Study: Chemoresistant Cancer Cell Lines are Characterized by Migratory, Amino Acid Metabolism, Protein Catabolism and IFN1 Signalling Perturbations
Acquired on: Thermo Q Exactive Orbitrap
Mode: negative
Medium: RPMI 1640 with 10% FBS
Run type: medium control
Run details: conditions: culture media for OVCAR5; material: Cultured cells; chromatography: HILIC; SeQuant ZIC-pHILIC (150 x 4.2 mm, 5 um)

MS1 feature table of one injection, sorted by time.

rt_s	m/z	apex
905	214.9497	4.8e5
905	152.0721	4.8e5
906	205.0172	9.3e5
906	98.9734	9.0e5
906	314.0967	7.6e5
906	215.1177	3.7e5
907	713.4721	1.8e6
907	96.9769	5.3e5
907	217.0015	4.7e5
908	206.0011	4.5e5
908	100.9709	3.7e5
910	260.9796	2.3e6
910	258.9819	1.7e6
910	134.8820	1.4e6
910	262.9756	4.8e5
911	134.8500	1.4e6
911	239.1230	1.3e6
911	132.8527	1.1e6
911	132.8875	9.8e5
911	96.9616	6.9e5
911	136.8442	5.8e5
911	116.0714	4.2e5
911	89.0214	3.7e5
912	234.7609	1.6e6
912	236.7585	6.0e5
913	136.8482	4.1e5
913	319.0061	3.1e5
914	147.0295	5.0e5
914	150.8697	3.1e5
914	155.0652	2.4e5
915	118.0507	3.7e5
915	210.9310	2.8e5
915	256.0931	2.7e5
916	96.9574	5.1e5
916	310.0809	2.5e5
917	232.7635	1.6e6
917	132.0182	7.7e5
917	208.9341	7.6e5
917	312.0935	6.7e5
917	267.0718	3.7e5
917	245.1023	3.6e5
917	249.9443	3.2e5
917	134.9061	2.9e5
918	225.0990	1.5e6
918	134.8848	1.2e6
918	180.8125	9.1e5
918	168.0065	6.8e5
918	132.8471	6.6e5
918	96.9796	5.7e5
918	178.8225	5.6e5
919	214.7827	1.1e6
919	132.8855	1.0e6
919	175.8278	1.0e6
919	247.9470	4.1e5
919	442.0681	3.0e5
919	132.8280	2.1e5
919	88.0401	2.3e6
919	178.8149	1.6e6
919	176.8170	1.1e6
919	265.0672	7.0e5
919	212.7853	6.2e5
919	218.7779	5.7e5
919	96.9598	5.3e5
919	331.0131	5.0e5
919	345.0081	4.3e5
919	103.9986	3.6e5
919	211.9704	3.5e5
920	191.9856	1.1e6
920	216.7800	8.9e5
920	133.0273	6.0e5
920	132.8812	5.9e5
920	213.9538	3.8e5
920	267.8937	3.2e5
920	309.0312	3.0e5
920	193.0350	2.7e5
921	114.0194	1.8e6
921	132.0382	8.6e5
921	96.9630	6.5e5
921	189.0044	6.5e5
921	199.8048	4.6e5
921	211.9558	3.7e5
921	98.9596	2.0e5
922	169.0196	1.0e6
922	137.0533	7.0e5
922	95.0249	3.8e5
922	128.0302	3.3e5
923	164.8380	4.1e5
924	238.1292	4.1e5
925	134.8464	7.5e5
925	132.8873	4.2e5
925	365.2457	2.9e5
926	174.0454	2.3e6
926	176.0424	1.7e6
926	87.9723	1.2e6
927	225.7954	1.4e6
927	145.0340	6.4e5
927	515.9922	3.6e5
927	110.9166	2.3e5
928	513.9947	2.1e5
929	303.9789	2.2e6
